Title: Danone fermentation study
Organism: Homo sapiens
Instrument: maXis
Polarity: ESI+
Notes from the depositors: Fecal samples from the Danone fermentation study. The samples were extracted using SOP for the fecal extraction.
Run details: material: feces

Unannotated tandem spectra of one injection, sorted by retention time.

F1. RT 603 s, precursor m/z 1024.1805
mz: 158.9631 226.9512 362.9284 365.1371 366.1421 467.1823 667.4867 753.4903 900.2590 965.6511 980.6569 988.6608 989.1562 989.6879 990.1878 990.6929 991.1977 991.6980 1020.2122 1021.2308 1022.6616 1024.1799
int: 37 107 38 87 24 24 24 33 26 32 37 276 144 869 1000 462 262 74 42 25 43 63

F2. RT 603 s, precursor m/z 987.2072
mz: 87.0440 117.0980 158.9631 226.9531 505.3365 563.3709 563.3914 621.4269 679.4615 737.4947 795.5435 853.5725 854.5860 911.6262 939.6562 965.6576 966.1547 966.6760 967.6618 985.2231 985.6770 987.2105
int: 217 137 152 424 184 137 152 195 328 201 269 250 219 174 135 580 496 367 187 135 135 1000

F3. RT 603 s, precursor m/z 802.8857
mz: 90.9775 158.9657 226.9520 294.9395 362.9261 498.9006 667.4694 667.8171 668.1217 783.5447 783.8770 784.2081 784.5481 784.8784 785.1996 794.5237 799.5564 799.6281 800.5233 800.5667 801.2483 802.8865
int: 60 82 375 63 142 150 80 50 58 463 669 387 154 70 48 60 97 107 71 57 87 1000

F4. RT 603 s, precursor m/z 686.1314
mz: 226.9531 403.2447 666.7780 667.1024 667.2826 667.4557 667.5829 667.7919 668.0694 668.1269 668.4538 668.5815 668.7825 683.4013 684.4601 684.5267 686.1270
int: 31 22 31 38 29 1000 22 778 30 502 114 25 29 25 32 23 194

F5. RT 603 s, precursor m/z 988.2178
mz: 87.0439 226.9514 389.2594 430.9083 447.2897 561.3630 563.3691 621.4198 622.4267 679.4617 737.4949 795.5490 853.5978 911.6177 965.6514 966.1589 966.6655 967.1835 984.6863 986.1972 986.6863 988.2100
int: 212 344 234 234 287 251 388 364 193 353 292 251 209 300 631 961 253 207 215 435 1000 664

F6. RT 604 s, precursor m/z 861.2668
mz: 226.9481 545.4971 669.9337 721.6075 723.5450 783.8702 802.9036 803.2117 841.5855 841.9293 842.2550 842.4877 842.5832 842.9307 846.6438 857.6174 857.6633 857.7806 858.5989 859.5282 859.6006 861.2612
int: 122 57 55 76 112 57 56 81 246 282 100 60 76 61 55 109 55 62 97 64 129 1000

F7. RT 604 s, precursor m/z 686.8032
mz: 226.9511 666.7783 667.1169 667.4570 667.5569 667.7908 668.1267 668.4589 668.7942 683.4344 684.7952 686.8006
int: 34 66 47 923 20 1000 662 174 63 22 25 346

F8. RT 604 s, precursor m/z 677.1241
mz: 90.9770 99.0801 158.9662 175.1322 200.9489 226.9571 337.1038 338.1108 365.0904 365.1370 366.1419 371.2486 437.2865 554.3760 631.4011 648.1454 658.1276 673.4684 673.7819 674.5200 675.4500 677.1237
int: 38 38 29 32 39 74 345 69 29 1000 223 44 31 33 56 31 44 58 57 34 179 236

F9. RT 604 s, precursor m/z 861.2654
mz: 158.9653 226.9498 273.2030 352.8982 420.8767 692.8283 723.5364 784.2072 802.5372 802.8743 803.2336 806.5582 835.6972 841.5731 841.9072 842.2496 842.6060 857.6004 857.6389 858.6024 859.6052 861.2675
int: 52 96 56 51 61 68 159 71 86 61 78 60 56 91 161 130 63 123 77 95 224 1000

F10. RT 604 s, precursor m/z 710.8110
mz: 226.9491 337.0984 365.1390 366.1418 401.2346 402.2281 630.6099 667.4637 667.7940 668.1300 668.4634 680.4641 686.1307 686.4686 686.7963 687.1426 707.4069 707.4548 707.4984 707.8086 708.4543 710.8185
int: 237 115 515 299 246 152 92 522 1000 428 145 94 212 221 159 168 120 223 230 101 161 593

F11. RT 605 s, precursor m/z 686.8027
mz: 81.0311 226.9531 362.9327 666.7769 667.1003 667.4586 667.7932 668.1275 668.4573 668.5732 668.7914 681.5477 683.5222 684.4705 684.8218 685.2594 686.8013
int: 23 23 25 59 34 1000 853 568 138 31 104 21 25 21 23 20 806

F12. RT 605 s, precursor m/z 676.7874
mz: 90.9770 101.0955 158.9686 184.8916 226.9566 267.1814 337.1057 338.0989 350.7315 365.0821 365.1350 366.1404 389.2448 409.2278 631.4105 660.7710 673.1216 673.4799 673.5319 673.8027 674.1284 676.7841
int: 78 81 50 64 86 105 490 83 61 51 1000 294 51 55 57 70 92 76 60 55 54 980

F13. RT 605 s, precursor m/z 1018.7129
mz: 226.9521 404.9179 430.9155 474.9499 539.2777 948.2918 980.6406 988.6641 989.0967 989.1688 989.6799 990.1958 990.7008 991.1443 991.1907 992.0708 996.1999 1014.2952 1015.7363 1016.1807 1016.7281 1018.7101
int: 236 110 93 84 68 67 75 91 103 303 960 1000 359 82 186 84 67 70 93 82 133 725

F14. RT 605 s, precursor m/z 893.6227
mz: 158.9659 218.9224 225.9524 226.9512 231.0904 366.1358 371.1629 488.8716 546.9420 784.2079 803.5681 841.5763 842.2578 853.2123 866.3580 868.8977 879.1848 890.6473 891.5738 891.6949 891.7441 893.6221
int: 112 83 70 445 68 108 68 87 81 112 72 240 168 66 70 101 66 99 99 89 108 1000

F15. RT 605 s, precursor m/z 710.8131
mz: 90.9779 226.9493 365.1365 366.1307 366.1597 401.2338 429.2547 666.7794 667.1397 667.4559 667.7963 668.1218 686.1365 686.4605 686.8017 687.1356 687.4792 707.4389 707.4933 708.5036 709.2238 710.8112
int: 147 307 746 194 157 803 141 194 138 891 649 448 455 768 611 483 429 188 194 326 154 1000

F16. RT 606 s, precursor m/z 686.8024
mz: 87.0419 99.0801 117.0945 158.9608 226.9489 306.2174 329.1915 344.9570 505.3456 662.4641 666.7741 667.1129 667.4596 667.7928 668.1225 668.4601 668.7986 683.4138 684.4417 685.1492 686.8024
int: 19 18 21 26 27 20 18 18 20 22 41 31 672 778 428 136 24 24 32 20 1000

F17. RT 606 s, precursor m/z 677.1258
mz: 81.0296 226.9479 267.1772 305.8869 337.0645 337.1047 338.1049 362.9373 365.1366 366.1385 437.2855 632.3972 640.8731 640.9172 673.4727 673.5239 673.7826 674.5005 675.4462 675.5078 675.5457 677.1237
int: 50 110 58 43 43 651 43 48 1000 125 58 50 43 62 79 60 64 51 113 78 48 585

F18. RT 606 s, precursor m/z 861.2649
mz: 158.9669 216.9257 226.9502 420.8730 624.8483 784.5576 802.8804 803.2203 803.5555 836.5583 841.5860 841.9132 842.2559 842.5803 854.2897 857.5893 858.5865 858.6356 859.0760 859.5205 859.6039 861.2706
int: 108 76 211 70 43 47 59 41 45 44 167 124 122 61 45 59 72 65 49 77 80 1000

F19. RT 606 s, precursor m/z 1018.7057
mz: 90.9741 158.9629 226.9499 270.9710 337.0985 367.1460 371.2552 422.8754 815.0344 880.8234 916.1548 931.1109 988.6666 989.1763 989.4818 989.6876 990.1893 990.6874 991.1951 1015.1867 1016.7177 1018.7134
int: 36 128 203 55 39 38 48 44 36 41 45 40 225 93 48 479 453 207 96 40 63 1000

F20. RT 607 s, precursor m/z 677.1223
mz: 158.9674 226.9486 233.1801 265.9587 284.2720 286.8546 337.1028 338.1115 361.2350 365.1356 366.1367 525.3523 574.3687 631.4105 632.4029 640.9181 673.5244 674.5482 675.4493 675.5386 675.6088 677.1214
int: 36 87 27 42 30 28 387 114 40 1000 125 42 28 47 29 32 50 30 81 30 42 748

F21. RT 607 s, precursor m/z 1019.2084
mz: 158.9660 175.9348 200.9474 201.0204 226.9497 430.9100 620.3964 823.4368 868.0644 953.7847 982.1752 988.6567 989.1627 989.6895 990.1932 990.6984 991.1937 1015.3621 1015.7062 1016.7348 1017.6955 1019.2092
int: 58 39 41 39 272 45 39 44 47 39 41 119 139 453 372 122 145 46 59 52 669 1000

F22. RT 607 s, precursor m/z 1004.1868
mz: 158.9633 226.9520 236.9293 274.9259 337.1073 338.1065 339.1103 362.9241 363.9127 430.9162 702.8613 853.6017 915.2898 974.6550 980.6627 981.1602 981.6317 981.6785 1000.7583 1001.1959 1001.6934 1004.1883
int: 144 506 58 55 440 109 96 115 57 182 57 76 54 60 122 104 54 82 60 55 69 1000

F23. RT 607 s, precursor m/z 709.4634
mz: 158.9662 200.9555 365.1342 366.1349 401.2307 639.5074 667.4538 667.7938 686.1308 686.4714 686.8021 687.1346 687.4727 687.8083 688.1472 706.1213 706.4700 706.5493 707.4233 707.4821 707.5461 709.4671
int: 127 145 1000 251 103 95 168 246 266 225 708 589 361 133 131 127 139 80 83 278 98 118

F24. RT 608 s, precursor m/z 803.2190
mz: 150.1253 158.9650 226.9514 362.9290 430.9146 498.8973 634.8729 780.3284 783.5369 783.8729 784.2072 784.5637 784.8803 795.5316 798.3569 799.5637 799.6081 800.5309 800.8567 801.2183 801.5720 803.2210
int: 28 116 200 67 89 63 37 30 140 211 138 47 49 28 27 38 52 61 34 82 88 1000

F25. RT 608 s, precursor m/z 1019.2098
mz: 158.9634 226.9496 270.9751 313.1914 337.1017 362.9288 988.6630 989.1751 989.6900 990.1869 990.6838 994.6535 995.1764 995.6831 1015.2079 1015.7059 1016.2410 1016.6859 1016.7411 1017.2233 1017.6939 1019.2091
int: 53 158 28 32 40 39 91 81 211 245 103 34 55 41 44 64 94 28 68 50 858 1000

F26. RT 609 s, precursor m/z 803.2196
mz: 158.9620 226.9546 362.9241 430.9155 498.8976 634.8799 779.1529 783.5455 783.8842 784.2131 784.5466 784.8779 796.6064 797.6770 799.6207 800.5562 800.9002 801.2303 801.5248 801.5793 801.6821 803.2240
int: 35 152 54 112 43 25 23 120 274 151 62 44 26 28 50 50 32 42 29 51 32 1000

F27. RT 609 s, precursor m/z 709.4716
mz: 226.9536 365.1382 366.1383 389.2613 667.4633 685.4754 686.1249 686.4719 686.8036 687.1398 687.3890 687.4694 687.8090 688.1442 688.4802 705.5165 705.8046 706.1603 706.4589 707.4177 707.4863 707.7469
int: 126 675 154 58 120 70 242 358 1000 838 57 642 204 92 72 92 91 64 102 68 122 66

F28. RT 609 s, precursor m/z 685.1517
mz: 81.0332 325.2227 389.2483 438.2880 445.2765 447.2938 667.4592 667.7914 668.1235 668.4726 674.3723 679.4615 681.9677 682.1321 683.4482 683.5305
int: 353 268 286 469 277 348 1000 942 652 259 250 286 268 295 366 549

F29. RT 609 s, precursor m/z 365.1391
mz: 90.9770 158.9653 184.8941 226.9521 243.0958 363.2425 365.1373
int: 64 67 5 124 8 25 1000

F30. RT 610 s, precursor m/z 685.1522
mz: 226.9565 305.8748 389.2443 409.2767 447.3018 496.3255 506.3357 621.4141 662.1036 667.4610 667.7825 679.4606 679.7908 681.5342 681.8986 683.4501 685.1435
int: 374 238 257 260 249 328 332 430 226 1000 483 438 230 249 317 456 460

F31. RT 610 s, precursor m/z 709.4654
mz: 158.9667 226.9526 337.1075 365.1383 366.1426 403.2354 429.2737 667.7875 686.1251 686.4644 686.8036 687.1411 687.4730 687.5391 687.8094 688.1434 705.8040 706.1313 706.5018 707.4949 707.5322 707.6008
int: 80 82 59 611 146 51 52 59 336 257 998 1000 760 51 238 125 109 115 75 72 56 76

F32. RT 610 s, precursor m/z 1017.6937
mz: 117.0927 182.1329 226.9545 430.9188 447.2972 619.4149 621.4241 668.1216 853.6050 988.6842 989.6266 989.6783 990.2001 990.6860 994.6812 995.1744 995.6659 996.1938 1015.1965 1015.6829 1015.7718 1017.6890
int: 26 26 157 25 25 34 52 27 27 34 31 56 44 36 34 31 26 26 36 25 47 1000

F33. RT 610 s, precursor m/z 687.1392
mz: 87.0458 117.0941 186.1281 215.1460 226.9534 267.1794 447.2988 621.4237 667.4555 667.7938 668.1263 668.4618 679.4700 684.4843 684.8110 685.1432 685.4421 687.1394
int: 7 12 7 7 6 6 7 6 36 40 10 12 11 6 14 7 80 1000

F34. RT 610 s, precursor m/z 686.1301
mz: 215.1484 267.1760 331.2123 371.2324 380.2436 409.2659 409.7581 447.2897 467.3091 503.3242 661.4442 667.4553 667.7800 668.1317 679.4683 683.4207 683.9725 684.4841 686.1301
int: 29 31 26 27 31 42 26 52 33 30 27 114 63 39 35 28 28 50 1000

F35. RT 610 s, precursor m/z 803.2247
mz: 226.9529 362.9232 430.9141 498.8913 498.9271 566.8770 654.4412 667.4598 686.7990 735.5007 783.5363 783.8763 784.2148 784.5497 784.8821 786.8640 799.6047 800.5535 800.6323 801.2238 801.5659 803.2205
int: 125 29 57 20 29 21 21 26 19 23 78 112 67 55 34 20 39 39 19 40 60 1000

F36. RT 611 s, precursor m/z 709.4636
mz: 226.9429 365.1341 366.1419 574.8870 662.7979 679.4715 686.1306 686.4584 686.7371 686.8043 687.1393 687.4754 687.8185 688.1472 705.4788 705.7977 706.1384 706.4615 706.8260 707.4697 707.5765 709.4686
int: 72 482 111 40 40 38 144 169 47 1000 923 618 175 169 44 135 94 76 37 102 57 40

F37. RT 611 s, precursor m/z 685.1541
mz: 87.0451 117.0886 247.8308 325.2169 363.9125 380.1871 389.2503 398.2759 429.2749 445.2824 447.2965 563.3788 621.4212 667.4555 667.7870 670.7888 679.4639 681.4731 685.1584
int: 405 472 456 418 371 304 498 329 363 316 418 371 371 1000 700 338 654 312 401

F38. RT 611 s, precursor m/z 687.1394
mz: 115.0757 117.0902 175.1320 215.1481 226.9523 248.1654 267.1807 273.1770 383.2594 389.2597 447.2948 621.4212 667.4639 667.7858 668.1241 679.4565 679.8118 684.4722 685.1605 685.4370 685.5410 687.1403
int: 5 7 7 5 6 6 7 5 5 8 12 9 16 12 13 6 6 7 12 53 6 1000

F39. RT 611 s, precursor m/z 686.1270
mz: 101.0977 117.0916 175.1324 186.1263 306.2167 383.2656 389.2477 487.3304 554.3714 621.4271 641.4650 666.7708 667.4562 667.7947 668.1293 671.7883 679.4606 684.4707 686.1329
int: 29 26 51 25 31 28 42 32 25 43 31 26 65 52 31 25 26 41 1000

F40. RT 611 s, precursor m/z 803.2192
mz: 158.9661 226.9525 298.9813 362.9293 430.9055 496.3327 498.9007 525.3530 686.4575 759.5435 783.5483 783.8734 784.2150 784.5423 785.5537 799.5350 799.6263 800.6732 801.1950 801.2370 801.5724 803.2220
int: 40 120 19 29 31 20 18 18 16 19 97 75 84 35 20 28 32 30 18 18 71 1000

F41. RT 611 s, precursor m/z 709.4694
mz: 226.9552 365.0954 365.1381 366.1360 667.4554 668.1241 686.1262 686.4606 686.8052 686.9454 687.1384 687.4744 687.8127 688.1511 688.4698 705.4838 705.7999 706.1429 706.4279 706.4946 706.8028 707.4883
int: 59 44 482 143 37 42 203 252 942 38 1000 626 418 129 36 32 59 39 30 55 33 87

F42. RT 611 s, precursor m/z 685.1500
mz: 87.0453 213.1100 247.8314 255.1585 305.8714 365.1433 367.1469 447.2984 496.3352 525.3574 561.3685 563.3800 619.4052 662.4523 670.5119 679.4633
int: 402 307 462 326 326 405 436 337 311 371 341 485 341 352 311 1000

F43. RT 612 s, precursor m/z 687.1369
mz: 117.0912 248.1645 305.8713 389.2490 447.2928 467.3087 496.3314 505.3415 563.3766 667.4539 667.7982 684.4733 685.1505 685.4377 687.1381
int: 6 8 6 5 6 7 7 7 5 6 13 12 15 51 1000

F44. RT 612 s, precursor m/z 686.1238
mz: 81.0318 117.0901 226.9552 267.1774 313.1996 325.2199 331.2102 389.2541 447.2902 467.3082 496.8300 505.3353 563.3812 621.4172 661.4570 667.4601 667.7977 679.4572 680.4697 681.8525 683.4292 686.1263
int: 79 55 44 47 51 60 41 46 75 64 53 85 39 67 46 68 42 56 44 42 48 1000

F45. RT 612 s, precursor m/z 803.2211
mz: 158.9643 226.9533 362.9283 430.9192 447.2813 563.3861 566.8854 634.8704 687.1392 783.5447 783.8754 784.2103 795.9277 800.0030 800.5770 800.6166 800.8899 801.0516 801.2209 801.4755 801.5562 803.2192
int: 44 99 38 38 18 19 36 19 29 65 41 20 19 21 29 22 31 22 27 18 53 1000

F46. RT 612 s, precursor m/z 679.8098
mz: 81.0304 117.0931 226.9531 267.1728 305.8751 325.2244 337.1054 338.1082 365.1358 366.1397 380.7532 409.2678 438.2848 447.2954 496.3319 505.3472 554.3802 676.7886 677.1265 677.4527 677.7888 678.1335
int: 90 75 127 111 85 81 652 89 1000 214 95 146 74 129 81 87 79 729 776 493 294 124

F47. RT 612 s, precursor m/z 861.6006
mz: 158.9641 200.1355 203.1370 226.9533 331.2364 418.8091 420.9064 795.5379 803.5514 829.3747 840.8917 841.5818 841.9066 842.2574 856.0317 857.5939 858.0784 858.5806 859.5731 859.6204 859.9473 861.6014
int: 96 32 32 126 33 30 30 30 50 36 32 58 53 57 29 56 30 34 31 63 69 1000

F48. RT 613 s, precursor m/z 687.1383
mz: 99.0801 117.0914 215.1490 247.8317 389.2586 447.2927 505.3337 621.4189 679.4681 685.1467 685.4349 687.1379
int: 6 5 6 7 7 6 7 5 9 12 47 1000

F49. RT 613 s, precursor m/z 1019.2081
mz: 226.9467 447.2853 487.3325 505.3361 563.3687 675.4834 737.5031 811.4636 853.5924 989.6891 994.6816 995.1866 995.6876 1015.7349 1016.1391 1016.2549 1016.5812 1016.6479 1016.7454 1017.2095 1017.6904 1019.2096
int: 22 10 9 11 11 10 10 9 11 11 12 31 21 13 10 14 9 11 28 10 265 1000

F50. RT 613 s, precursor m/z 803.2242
mz: 158.9608 215.1442 226.9507 331.2113 362.9205 430.9164 498.9040 679.4577 719.4962 737.5020 783.5351 783.8865 784.1934 784.8684 800.5598 800.6313 800.8904 801.2327 801.5646 801.6403 803.2225
int: 42 14 127 13 25 37 23 14 14 13 68 27 31 13 23 13 33 16 48 20 1000

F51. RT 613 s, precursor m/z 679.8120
mz: 81.0316 99.0801 117.0901 175.1383 226.9520 247.8323 337.1069 365.1360 366.1393 380.2472 389.2573 409.2715 438.2874 447.2950 467.3059 496.3360 496.8389 676.7917 677.1234 677.4138 677.4557 677.7977
int: 109 90 124 79 88 79 539 1000 278 85 78 194 139 88 123 182 85 431 663 383 414 182

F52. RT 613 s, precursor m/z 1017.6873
mz: 158.9652 311.7049 371.2403 389.2489 447.2933 487.3287 505.3365 680.4661 796.5471 853.5889 911.6538 966.1633 966.6595 969.6738 990.1732 994.6830 995.1797 995.6808 1015.1864 1015.2476 1015.7142 1017.6830
int: 35 32 30 28 37 28 30 33 31 36 30 35 30 27 30 69 59 97 42 29 64 1000

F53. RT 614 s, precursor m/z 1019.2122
mz: 226.9539 505.3283 621.4241 675.4841 737.5007 853.5728 990.6915 994.6818 995.1804 995.6870 1015.2103 1015.7061 1016.2296 1016.4263 1016.7376 1017.2275 1017.6868 1019.2122
int: 7 6 11 6 6 8 6 15 8 11 20 18 21 6 29 26 257 1000

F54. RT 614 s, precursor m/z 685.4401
mz: 247.8323 305.8692 325.2217 371.2483 383.2578 389.2527 409.2723 447.2929 467.3110 505.3439 563.3790 574.3954 621.4235 679.4675 679.8211 685.4371
int: 24 40 22 25 18 35 21 25 23 22 20 21 36 35 21 1000

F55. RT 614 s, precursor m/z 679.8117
mz: 157.1056 233.1740 247.8324 286.8644 325.2226 337.1048 365.1355 366.1372 389.2523 409.2672 438.2956 439.2082 467.8113 496.3301 554.3810 663.4432 676.4634 676.7919 677.1256 677.4155 677.4507 677.7906
int: 124 134 259 96 99 530 1000 297 115 141 152 103 131 141 127 120 98 416 575 412 362 113

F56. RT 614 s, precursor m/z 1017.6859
mz: 226.9464 313.2071 351.2139 355.2844 505.3368 563.3794 675.4720 679.4583 737.5074 795.5668 951.6628 965.6656 994.6765 995.1836 995.6885 996.2036 1013.6730 1014.4545 1015.2088 1015.6983 1015.7723 1017.6844
int: 49 24 22 57 24 42 23 44 48 26 26 24 45 82 55 22 22 24 53 62 65 1000

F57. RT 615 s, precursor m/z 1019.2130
mz: 87.0460 226.9526 355.2810 430.9199 676.5093 679.4771 737.5073 795.5443 853.5868 995.1852 995.6897 996.1763 1015.7241 1015.7679 1016.2350 1016.7340 1017.1428 1017.2303 1017.4864 1017.5513 1017.6859 1019.2129
int: 12 14 13 7 8 6 6 6 15 15 12 6 10 8 23 31 6 17 5 7 246 1000

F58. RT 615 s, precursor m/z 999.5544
mz: 337.1060 338.1100 339.1122 685.4374 686.4433
int: 1000 159 24 170 82

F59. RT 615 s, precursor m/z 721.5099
mz: 495.2701 663.4528 675.4960 685.4389 686.4395 721.5112
int: 20 40 31 1000 100 124

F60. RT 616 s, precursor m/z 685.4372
mz: 685.1543 685.4370 685.8256
int: 10 1000 10
